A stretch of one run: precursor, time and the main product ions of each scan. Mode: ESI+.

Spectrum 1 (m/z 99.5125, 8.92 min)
80.985 | 185
87.005 | 330
88.006 | 649
97.009 | 999
98.009 | 669

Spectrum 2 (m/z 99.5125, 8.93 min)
87.004 | 349
88.002 | 534
90.947 | 136
96.011 | 456
97.011 | 999
98.008 | 160

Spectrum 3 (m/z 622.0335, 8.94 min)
140.072 | 84
206.975 | 71
207.897 | 87
221.140 | 68
254.925 | 65
269.896 | 68
274.934 | 76
312.963 | 65
395.966 | 62
507.849 | 65
544.894 | 106
553.447 | 68
618.414 | 103
622.029 | 999

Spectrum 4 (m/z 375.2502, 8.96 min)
188.873 | 67
194.074 | 58
232.875 | 35
232.917 | 48
238.047 | 45
255.915 | 43
288.884 | 39
303.245 | 39
316.924 | 35
326.887 | 45
349.861 | 59
373.241 | 39
373.314 | 46
375.252 | 999

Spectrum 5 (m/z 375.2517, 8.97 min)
80.949 | 32
168.874 | 32
194.093 | 34
202.924 | 46
216.935 | 58
228.914 | 34
253.944 | 32
268.912 | 46
275.043 | 37
313.223 | 47
333.916 | 37
350.794 | 34
351.881 | 40
375.250 | 999

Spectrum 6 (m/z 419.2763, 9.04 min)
119.090 | 19
120.982 | 16
129.090 | 36
135.835 | 23
228.020 | 17
252.058 | 21
257.884 | 19
293.141 | 22
331.227 | 20
362.211 | 18
392.777 | 17
398.834 | 17
417.379 | 57
419.276 | 999

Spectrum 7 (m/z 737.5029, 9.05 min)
243.122 | 27
531.811 | 17
547.261 | 23
585.755 | 18
620.409 | 19
689.445 | 28
689.887 | 18
690.442 | 24
695.194 | 17
699.419 | 18
733.554 | 18
734.550 | 34
735.451 | 249
737.505 | 999

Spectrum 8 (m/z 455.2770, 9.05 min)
155.123 | 76
196.872 | 86
196.993 | 69
295.063 | 76
311.857 | 89
315.177 | 142
315.199 | 122
334.847 | 79
373.356 | 79
399.920 | 76
437.233 | 73
441.323 | 225
452.792 | 79
455.277 | 999

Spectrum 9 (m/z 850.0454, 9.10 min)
140.065 | 75
245.936 | 99
259.009 | 75
324.167 | 75
355.196 | 75
541.993 | 115
655.973 | 93
675.992 | 160
720.230 | 130
723.802 | 72
808.002 | 999
809.002 | 280
847.577 | 75
850.045 | 189

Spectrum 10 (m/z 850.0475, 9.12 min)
195.958 | 101
256.927 | 89
343.981 | 95
348.977 | 89
354.831 | 104
457.497 | 131
466.832 | 101
563.983 | 98
608.605 | 101
614.776 | 116
807.921 | 199
807.995 | 999
809.000 | 158
850.046 | 541

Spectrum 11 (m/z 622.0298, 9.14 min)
199.037 | 80
250.936 | 92
269.935 | 105
276.881 | 80
286.917 | 83
296.859 | 80
306.915 | 86
438.872 | 105
475.995 | 83
477.998 | 80
530.391 | 135
619.441 | 145
620.464 | 141
622.030 | 999

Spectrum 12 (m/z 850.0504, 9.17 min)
221.095 | 72
228.919 | 86
293.807 | 78
376.855 | 86
423.758 | 81
437.036 | 72
563.960 | 95
729.606 | 81
786.520 | 78
807.948 | 161
808.010 | 999
809.014 | 193
821.133 | 101
850.051 | 466

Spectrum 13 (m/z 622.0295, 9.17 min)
227.923 | 388
243.151 | 352
329.956 | 517
337.113 | 411
457.842 | 435
458.239 | 341
511.817 | 341
538.883 | 352
539.127 | 388
546.744 | 317
558.029 | 470
564.869 | 388
619.389 | 752
619.445 | 999

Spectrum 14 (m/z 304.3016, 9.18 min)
158.938 | 124
202.852 | 89
230.038 | 99
234.889 | 129
253.738 | 59
256.961 | 89
271.131 | 94
279.943 | 119
284.816 | 54
287.002 | 109
302.280 | 109
304.299 | 999

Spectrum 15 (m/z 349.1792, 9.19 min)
150.998 | 111
158.943 | 76
194.095 | 127
196.899 | 60
211.070 | 84
211.143 | 88
214.121 | 72
221.921 | 103
235.875 | 115
307.355 | 127
333.313 | 119
343.841 | 80
347.122 | 88
349.177 | 999

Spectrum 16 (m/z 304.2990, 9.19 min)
80.049 | 696
184.887 | 969
197.066 | 787
202.075 | 484
209.979 | 545
220.875 | 545
230.984 | 999
262.828 | 515
279.965 | 484
286.815 | 394

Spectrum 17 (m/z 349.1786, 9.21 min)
133.897 | 91
174.897 | 78
192.913 | 91
240.122 | 78
253.290 | 98
264.961 | 132
281.028 | 71
283.877 | 71
303.970 | 71
308.795 | 57
330.823 | 84
334.299 | 71
339.250 | 81
349.179 | 999

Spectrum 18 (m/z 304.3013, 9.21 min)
80.049 | 55
80.946 | 47
121.014 | 62
175.034 | 42
177.000 | 95
184.887 | 125
194.921 | 47
219.939 | 57
230.155 | 47
263.939 | 120
276.871 | 52
281.002 | 47
293.199 | 67
304.300 | 999

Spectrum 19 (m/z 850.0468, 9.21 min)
253.965 | 102
359.947 | 133
431.932 | 94
503.077 | 125
518.692 | 106
543.945 | 129
655.956 | 153
700.479 | 98
807.874 | 137
807.994 | 999
809.002 | 298
810.701 | 110
846.513 | 102
850.054 | 658

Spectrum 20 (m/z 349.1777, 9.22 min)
81.018 | 74
83.056 | 92
151.094 | 110
184.073 | 74
210.117 | 106
218.897 | 78
233.116 | 117
251.898 | 71
256.910 | 67
263.925 | 96
265.021 | 106
322.827 | 78
325.880 | 78
349.175 | 999

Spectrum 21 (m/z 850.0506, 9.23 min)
131.116 | 128
267.993 | 124
287.127 | 136
379.019 | 124
543.958 | 161
563.964 | 314
579.680 | 157
680.579 | 128
733.275 | 149
772.516 | 128
805.387 | 136
807.992 | 999
809.006 | 371
850.051 | 743

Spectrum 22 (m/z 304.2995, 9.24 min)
80.052 | 130
81.052 | 82
141.010 | 56
173.006 | 54
199.032 | 79
199.150 | 56
200.170 | 61
262.830 | 54
262.935 | 70
280.027 | 61
286.974 | 56
292.951 | 68
298.072 | 65
304.301 | 999

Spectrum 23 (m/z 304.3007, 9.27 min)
83.022 | 75
121.012 | 53
122.987 | 37
158.927 | 75
180.977 | 84
199.172 | 47
210.921 | 100
237.021 | 47
238.911 | 62
267.913 | 47
279.849 | 50
280.894 | 44
304.303 | 999

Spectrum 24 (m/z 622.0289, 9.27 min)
196.964 | 67
220.931 | 72
233.187 | 67
248.978 | 112
268.943 | 69
309.952 | 115
393.974 | 83
551.525 | 112
573.359 | 80
580.920 | 93
619.415 | 75
619.449 | 80
620.435 | 125
622.024 | 999

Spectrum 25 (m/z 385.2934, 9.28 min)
156.891 | 34
170.856 | 34
227.127 | 35
255.119 | 119
256.121 | 35
280.831 | 45
302.907 | 45
316.922 | 42
339.935 | 61
342.252 | 35
351.270 | 40
351.383 | 51
368.373 | 53
385.292 | 999

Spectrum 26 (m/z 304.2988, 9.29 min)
85.100 | 81
174.897 | 153
180.916 | 54
184.887 | 159
223.122 | 78
245.268 | 63
252.905 | 57
256.266 | 51
256.983 | 66
257.263 | 51
263.923 | 60
282.899 | 78
298.910 | 63
304.301 | 999

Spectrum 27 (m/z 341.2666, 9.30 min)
83.019 | 47
83.086 | 41
136.982 | 47
156.094 | 47
161.046 | 62
202.873 | 35
228.037 | 58
240.016 | 49
264.910 | 105
265.044 | 51
320.918 | 35
324.052 | 39
334.967 | 35
341.264 | 999

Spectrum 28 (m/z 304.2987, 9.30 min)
194.908 | 61
196.958 | 64
220.890 | 71
238.894 | 67
242.277 | 57
244.908 | 74
257.110 | 74
263.901 | 61
263.924 | 78
264.910 | 81
279.053 | 84
279.911 | 74
291.932 | 111
304.299 | 999

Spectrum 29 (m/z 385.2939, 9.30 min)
83.032 | 50
196.949 | 50
199.060 | 66
267.886 | 44
277.933 | 95
295.892 | 95
298.029 | 66
326.968 | 48
327.263 | 54
353.878 | 60
361.934 | 46
378.875 | 50
383.260 | 48
385.290 | 999

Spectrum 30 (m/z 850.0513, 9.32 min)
396.708 | 70
471.958 | 99
563.953 | 112
605.853 | 80
606.374 | 78
675.982 | 104
693.996 | 135
727.099 | 96
758.694 | 75
807.290 | 86
807.910 | 104
807.998 | 999
809.005 | 246
850.042 | 285

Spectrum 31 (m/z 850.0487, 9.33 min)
80.949 | 172
212.919 | 94
226.083 | 78
317.947 | 78
451.970 | 78
523.961 | 83
543.962 | 107
583.980 | 75
675.971 | 156
678.271 | 89
798.045 | 75
808.003 | 999
809.015 | 252
850.044 | 215

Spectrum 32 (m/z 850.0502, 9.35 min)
247.914 | 77
319.204 | 80
328.973 | 69
374.744 | 69
543.958 | 91
563.962 | 123
632.686 | 85
675.983 | 120
764.860 | 88
807.999 | 999
809.003 | 294
809.993 | 134
847.958 | 75
850.045 | 481

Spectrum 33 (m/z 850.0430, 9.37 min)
543.962 | 131
579.588 | 79
583.996 | 105
627.964 | 74
675.997 | 155
682.190 | 68
779.521 | 68
802.000 | 84
807.667 | 116
807.891 | 97
808.002 | 999
809.013 | 239
809.968 | 74
850.048 | 460

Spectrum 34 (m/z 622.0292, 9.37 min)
196.970 | 90
204.948 | 123
210.921 | 90
250.828 | 87
269.937 | 94
412.331 | 98
495.998 | 98
534.875 | 101
542.758 | 94
607.838 | 98
608.547 | 90
619.442 | 460
620.444 | 282
622.026 | 999

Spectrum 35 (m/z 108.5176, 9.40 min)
87.002 | 913
95.010 | 714
96.007 | 799
97.005 | 571
99.946 | 799
107.018 | 999

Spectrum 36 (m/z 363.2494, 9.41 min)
89.058 | 72
99.122 | 147
177.108 | 83
195.944 | 79
221.124 | 72
242.024 | 133
257.234 | 72
302.220 | 104
305.250 | 79
325.042 | 90
332.090 | 115
336.979 | 93
344.994 | 72
363.248 | 999

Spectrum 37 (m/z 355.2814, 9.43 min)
78.996 | 74
97.047 | 71
99.063 | 80
139.148 | 83
145.013 | 77
162.119 | 95
180.921 | 71
231.155 | 74
296.908 | 80
331.304 | 191
332.815 | 89
334.848 | 71
353.148 | 71
355.284 | 999

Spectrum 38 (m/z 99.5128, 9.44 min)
87.006 | 368
88.005 | 999
92.948 | 86
97.010 | 741
97.034 | 264

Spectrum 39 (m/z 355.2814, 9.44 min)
80.948 | 70
81.070 | 54
98.050 | 60
151.111 | 54
202.988 | 52
247.874 | 52
269.226 | 65
296.926 | 70
324.901 | 54
331.180 | 54
331.297 | 158
349.245 | 60
353.221 | 67
355.281 | 999

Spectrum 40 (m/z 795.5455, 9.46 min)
82.907 | 14
83.021 | 23
89.061 | 45
184.073 | 23
221.195 | 18
656.699 | 22
690.836 | 14
747.485 | 17
748.502 | 21
791.607 | 30
792.588 | 43
793.485 | 145
793.596 | 29
795.548 | 999

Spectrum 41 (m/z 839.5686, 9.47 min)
193.122 | 52
226.049 | 47
250.104 | 41
256.953 | 46
525.271 | 57
541.846 | 46
569.250 | 57
630.630 | 43
761.781 | 54
761.846 | 47
800.319 | 47
835.618 | 52
836.016 | 57
839.576 | 999

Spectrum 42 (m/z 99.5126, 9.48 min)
74.929 | 145
87.003 | 139
88.005 | 315
96.000 | 230
96.986 | 200
97.010 | 999

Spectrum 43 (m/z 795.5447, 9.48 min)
133.087 | 22
180.973 | 15
185.115 | 16
398.672 | 18
475.485 | 19
665.748 | 14
676.033 | 14
747.480 | 26
753.462 | 14
785.568 | 14
791.597 | 42
792.812 | 14
793.498 | 133
795.544 | 999

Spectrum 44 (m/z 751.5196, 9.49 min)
125.000 | 7
133.085 | 14
214.148 | 9
402.838 | 8
586.892 | 9
647.204 | 8
669.273 | 8
712.648 | 8
732.590 | 7
747.572 | 9
747.822 | 8
748.503 | 8
748.579 | 35
751.518 | 999

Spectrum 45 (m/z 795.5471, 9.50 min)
184.070 | 144
191.915 | 28
472.708 | 29
506.809 | 32
656.421 | 36
702.554 | 32
707.049 | 34
719.485 | 34
747.490 | 85
751.845 | 35
791.604 | 50
792.605 | 34
793.494 | 255
795.543 | 999

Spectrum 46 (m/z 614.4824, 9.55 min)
89.063 | 258
101.097 | 105
133.086 | 334
177.112 | 187
178.119 | 74
297.834 | 74
326.740 | 113
349.929 | 79
355.950 | 103
415.248 | 641
506.153 | 92
596.172 | 108
597.470 | 95
614.481 | 999

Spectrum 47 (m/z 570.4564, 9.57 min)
89.060 | 56
133.083 | 302
177.106 | 93
191.919 | 52
258.901 | 56
265.160 | 62
327.208 | 100
371.227 | 312
372.236 | 64
453.948 | 61
459.507 | 54
539.507 | 81
548.503 | 54
570.453 | 999

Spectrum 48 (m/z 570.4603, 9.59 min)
89.060 | 464
117.960 | 136
131.068 | 178
133.085 | 230
134.091 | 174
246.801 | 127
252.880 | 141
363.039 | 164
371.226 | 830
388.778 | 150
507.546 | 164
564.606 | 131
568.409 | 145
570.460 | 999

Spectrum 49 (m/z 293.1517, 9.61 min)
115.963 | 191
143.047 | 999
144.050 | 110
161.056 | 175
195.004 | 113
209.858 | 107
212.014 | 139
222.941 | 94
226.960 | 145
232.860 | 68
247.961 | 136
248.995 | 87
263.106 | 123
293.151 | 97

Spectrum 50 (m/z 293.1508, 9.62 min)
137.005 | 68
138.086 | 71
143.048 | 999
144.045 | 110
145.050 | 78
161.058 | 132
187.998 | 57
234.922 | 146
249.908 | 89
263.104 | 235
264.107 | 124
279.233 | 103
282.101 | 160
291.196 | 60

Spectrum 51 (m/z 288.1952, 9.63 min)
77.041 | 101
96.051 | 78
103.075 | 57
107.046 | 128
119.085 | 999
120.087 | 86
135.078 | 376
136.084 | 155
136.116 | 164
179.981 | 83
194.875 | 66
239.915 | 48
253.905 | 63
258.888 | 72

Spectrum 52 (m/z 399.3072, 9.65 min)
83.023 | 41
113.061 | 68
115.968 | 37
118.019 | 63
198.138 | 56
209.897 | 41
217.992 | 43
223.015 | 43
311.293 | 118
336.919 | 36
353.823 | 43
357.849 | 36
367.187 | 37
399.309 | 999

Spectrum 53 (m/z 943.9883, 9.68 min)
89.064 | 81
265.917 | 85
327.130 | 81
415.659 | 98
501.758 | 78
585.170 | 64
599.039 | 75
790.623 | 78
792.552 | 71
887.657 | 78
898.985 | 71
920.890 | 102
924.929 | 75
943.988 | 999

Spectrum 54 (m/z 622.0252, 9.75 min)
141.059 | 63
219.992 | 58
245.951 | 86
288.932 | 95
337.113 | 60
348.889 | 72
351.294 | 63
351.964 | 84
373.960 | 60
385.712 | 79
549.303 | 60
608.082 | 60
619.431 | 112
622.027 | 999

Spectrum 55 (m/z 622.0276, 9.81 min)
204.975 | 60
233.089 | 54
239.979 | 66
246.925 | 52
250.917 | 54
278.945 | 66
323.851 | 66
333.405 | 58
333.890 | 52
467.211 | 66
558.018 | 111
619.370 | 85
620.358 | 95
622.033 | 999

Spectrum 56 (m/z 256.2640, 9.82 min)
84.087 | 35
116.103 | 27
137.131 | 33
144.131 | 26
172.169 | 52
174.110 | 28
185.080 | 26
196.992 | 34
209.932 | 32
228.901 | 31
232.932 | 27
233.900 | 106
251.907 | 40
256.262 | 999

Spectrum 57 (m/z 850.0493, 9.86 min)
225.931 | 62
288.936 | 62
299.931 | 73
303.810 | 71
523.192 | 99
523.903 | 62
655.978 | 73
675.987 | 135
722.939 | 80
807.917 | 97
808.000 | 999
809.006 | 234
846.576 | 119
850.044 | 385

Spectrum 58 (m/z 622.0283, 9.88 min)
186.961 | 91
350.782 | 88
351.972 | 88
365.126 | 137
386.739 | 95
411.975 | 112
437.834 | 116
449.238 | 88
475.991 | 98
540.831 | 109
543.741 | 91
569.317 | 126
619.367 | 158
622.033 | 999

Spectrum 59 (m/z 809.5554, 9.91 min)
89.059 | 72
206.072 | 33
332.846 | 33
352.941 | 26
374.804 | 30
478.858 | 26
560.357 | 29
632.642 | 35
645.438 | 27
647.855 | 24
779.538 | 38
805.608 | 71
806.390 | 24
809.564 | 999

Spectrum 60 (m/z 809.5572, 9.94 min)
133.080 | 44
134.090 | 50
245.005 | 38
347.848 | 52
378.779 | 64
526.709 | 115
586.660 | 50
670.708 | 38
728.861 | 38
734.358 | 40
742.885 | 38
805.599 | 38
806.602 | 55
809.561 | 999

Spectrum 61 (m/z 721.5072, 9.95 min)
153.031 | 14
175.131 | 17
223.280 | 18
235.078 | 23
525.292 | 19
540.617 | 15
658.008 | 14
664.665 | 17
682.593 | 14
717.544 | 24
718.569 | 14
718.999 | 14
719.786 | 14
721.506 | 999

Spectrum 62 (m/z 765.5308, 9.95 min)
158.957 | 19
167.010 | 26
184.053 | 21
186.182 | 21
343.222 | 22
565.201 | 17
567.447 | 29
571.426 | 17
595.602 | 28
679.606 | 16
718.712 | 17
761.572 | 29
763.829 | 26
765.532 | 999

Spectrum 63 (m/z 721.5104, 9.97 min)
89.059 | 15
133.086 | 31
384.733 | 15
387.232 | 13
503.316 | 14
621.860 | 13
645.998 | 14
650.279 | 15
663.607 | 15
693.648 | 13
718.562 | 18
719.413 | 13
719.997 | 13
721.506 | 999

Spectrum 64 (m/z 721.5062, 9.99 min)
89.058 | 24
164.089 | 30
166.130 | 35
177.119 | 43
325.944 | 43
363.223 | 24
365.931 | 28
397.103 | 26
424.888 | 28
495.821 | 26
590.078 | 33
692.687 | 37
696.399 | 34
721.508 | 999

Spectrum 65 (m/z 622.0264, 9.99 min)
183.060 | 93
234.935 | 68
263.951 | 78
267.022 | 64
311.296 | 71
393.965 | 76
416.951 | 78
476.019 | 64
517.705 | 59
540.003 | 115
619.357 | 115
619.396 | 81
620.365 | 105
622.029 | 999

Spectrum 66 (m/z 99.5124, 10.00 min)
87.003 | 215
88.005 | 313
92.943 | 110
96.010 | 441
97.009 | 999
98.008 | 190

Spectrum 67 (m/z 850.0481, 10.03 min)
431.931 | 143
448.131 | 169
471.968 | 86
523.958 | 86
563.977 | 139
568.689 | 93
583.974 | 83
616.605 | 96
672.622 | 86
807.613 | 90
808.002 | 999
809.001 | 289
846.468 | 93
850.047 | 395

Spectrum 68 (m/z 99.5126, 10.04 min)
88.004 | 226
96.012 | 765
97.011 | 999

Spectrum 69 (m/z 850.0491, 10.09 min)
177.985 | 86
238.960 | 89
319.936 | 128
499.097 | 79
563.965 | 101
583.968 | 76
675.990 | 140
684.498 | 104
757.613 | 76
771.760 | 86
808.004 | 999
809.007 | 122
846.580 | 165
850.051 | 440

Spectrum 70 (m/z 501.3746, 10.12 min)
163.022 | 87
204.132 | 66
216.919 | 53
316.887 | 49
350.888 | 53
371.740 | 45
376.775 | 51
430.803 | 49
433.355 | 45
439.085 | 60
443.420 | 49
446.756 | 66
497.847 | 51
501.377 | 999

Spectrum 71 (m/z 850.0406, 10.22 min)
175.983 | 65
284.798 | 59
394.329 | 52
411.966 | 66
513.129 | 54
655.975 | 76
675.975 | 137
676.038 | 48
710.162 | 55
759.597 | 46
807.908 | 76
808.000 | 999
809.001 | 155
832.740 | 55

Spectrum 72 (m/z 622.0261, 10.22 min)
135.979 | 99
232.896 | 95
246.914 | 107
248.984 | 130
269.942 | 172
339.167 | 122
395.966 | 92
445.780 | 130
492.941 | 92
551.801 | 118
576.635 | 95
601.849 | 133
619.384 | 156
622.026 | 999

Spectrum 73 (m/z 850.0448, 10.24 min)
141.146 | 138
158.964 | 138
160.949 | 138
254.974 | 156
303.122 | 134
429.955 | 147
488.985 | 164
584.635 | 134
675.972 | 307
806.608 | 138
807.995 | 999
808.397 | 112
809.013 | 195
846.558 | 151

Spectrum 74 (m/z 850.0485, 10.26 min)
182.970 | 58
299.921 | 70
303.229 | 66
358.959 | 66
370.976 | 58
512.912 | 68
519.666 | 70
675.984 | 64
693.989 | 74
797.097 | 72
808.000 | 999
809.004 | 117
810.013 | 101
850.036 | 310

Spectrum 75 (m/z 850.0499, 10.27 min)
185.951 | 113
319.919 | 90
602.603 | 84
632.455 | 87
666.952 | 84
675.958 | 107
710.849 | 81
760.972 | 95
783.467 | 84
807.556 | 101
808.007 | 999
808.995 | 191
809.036 | 124
850.049 | 817

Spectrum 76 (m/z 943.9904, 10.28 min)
124.997 | 135
198.978 | 120
477.756 | 226
534.320 | 135
590.560 | 156
618.973 | 251
743.056 | 115
781.015 | 130
808.601 | 115
866.074 | 226
876.704 | 120
881.021 | 171
882.361 | 135
943.995 | 999

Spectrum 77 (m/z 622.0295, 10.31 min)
155.067 | 86
284.815 | 94
337.381 | 101
351.929 | 56
415.966 | 71
447.843 | 83
524.259 | 60
539.981 | 111
556.621 | 62
582.671 | 64
605.313 | 66
619.345 | 103
619.387 | 81
622.028 | 999

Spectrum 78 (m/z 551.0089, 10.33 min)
81.032 | 237
117.959 | 263
119.086 | 999
132.972 | 200
184.890 | 179
202.982 | 258
249.206 | 210
527.989 | 510
529.492 | 231
531.035 | 221
531.276 | 200
536.991 | 736
537.511 | 373
538.001 | 368

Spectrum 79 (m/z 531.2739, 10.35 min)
119.085 | 999
120.090 | 192
133.065 | 116
184.059 | 35
208.888 | 51
263.128 | 194
277.103 | 40
369.168 | 36
395.184 | 40
397.213 | 88
450.911 | 45
460.813 | 38
487.730 | 37
531.273 | 240

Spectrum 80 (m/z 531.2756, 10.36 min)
115.053 | 49
119.086 | 999
120.091 | 150
134.067 | 103
135.086 | 46
235.134 | 47
238.181 | 56
243.099 | 43
263.128 | 97
360.789 | 45
397.199 | 50
411.202 | 51
465.700 | 47
531.275 | 334

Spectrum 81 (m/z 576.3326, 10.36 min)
119.086 | 999
120.087 | 112
133.064 | 197
175.136 | 77
186.132 | 95
263.129 | 424
397.204 | 181
411.177 | 75
451.782 | 81
531.270 | 629
532.285 | 183
532.928 | 67
533.288 | 93
576.339 | 262

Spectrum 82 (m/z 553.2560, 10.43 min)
117.960 | 46
133.975 | 57
321.926 | 47
359.838 | 50
411.965 | 73
512.025 | 69
527.994 | 126
528.486 | 72
536.985 | 141
537.458 | 49
537.508 | 92
537.990 | 85
540.491 | 60
553.258 | 999

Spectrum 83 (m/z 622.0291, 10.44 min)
117.961 | 109
229.927 | 109
311.937 | 149
362.784 | 129
363.855 | 129
447.727 | 113
470.706 | 153
496.001 | 189
536.650 | 125
538.045 | 109
540.022 | 141
578.659 | 129
619.356 | 161
622.029 | 999

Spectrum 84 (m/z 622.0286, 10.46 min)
135.004 | 77
281.076 | 105
376.867 | 96
422.963 | 74
484.670 | 91
515.321 | 74
539.997 | 88
573.376 | 85
598.448 | 83
619.320 | 74
619.362 | 195
619.409 | 135
620.377 | 91
622.029 | 999

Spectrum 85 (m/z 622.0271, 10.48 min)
125.995 | 104
213.893 | 108
246.901 | 157
252.172 | 104
267.959 | 119
269.245 | 93
351.960 | 112
354.876 | 89
460.687 | 116
539.709 | 93
555.732 | 104
619.358 | 343
619.433 | 93
622.023 | 999

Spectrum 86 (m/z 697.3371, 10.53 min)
147.112 | 64
337.022 | 153
393.086 | 99
525.185 | 139
581.244 | 330
582.246 | 145
637.302 | 747
638.302 | 234
639.306 | 56
659.290 | 999
660.288 | 250
661.289 | 68
677.304 | 39
697.340 | 54

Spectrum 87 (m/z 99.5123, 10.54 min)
85.940 | 240
87.002 | 789
88.004 | 999
89.008 | 220
92.946 | 180
97.010 | 779
98.001 | 410

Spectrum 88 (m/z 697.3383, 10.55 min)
337.024 | 158
393.083 | 140
469.106 | 44
507.504 | 43
525.184 | 140
581.243 | 595
582.243 | 63
637.303 | 621
638.311 | 261
639.304 | 61
659.285 | 999
660.291 | 391
661.293 | 56
697.334 | 131

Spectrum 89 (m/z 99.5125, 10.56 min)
78.998 | 385
88.022 | 187
91.005 | 126
92.952 | 211
96.009 | 144
97.011 | 999
98.005 | 187

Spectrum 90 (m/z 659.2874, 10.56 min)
158.981 | 29
162.904 | 27
243.905 | 23
279.836 | 29
296.101 | 31
473.128 | 24
546.221 | 28
583.253 | 52
598.705 | 26
605.027 | 24
638.357 | 24
640.312 | 25
656.400 | 25
659.286 | 999

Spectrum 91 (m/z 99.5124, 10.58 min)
85.108 | 122
87.003 | 80
88.005 | 241
88.999 | 130
96.009 | 291
97.010 | 999
97.079 | 87
98.010 | 56

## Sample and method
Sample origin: Mus musculus
Acquired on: Bruker impact HD (Q-TOF)
Material: urine
Time: embryonic day 17.5
Title: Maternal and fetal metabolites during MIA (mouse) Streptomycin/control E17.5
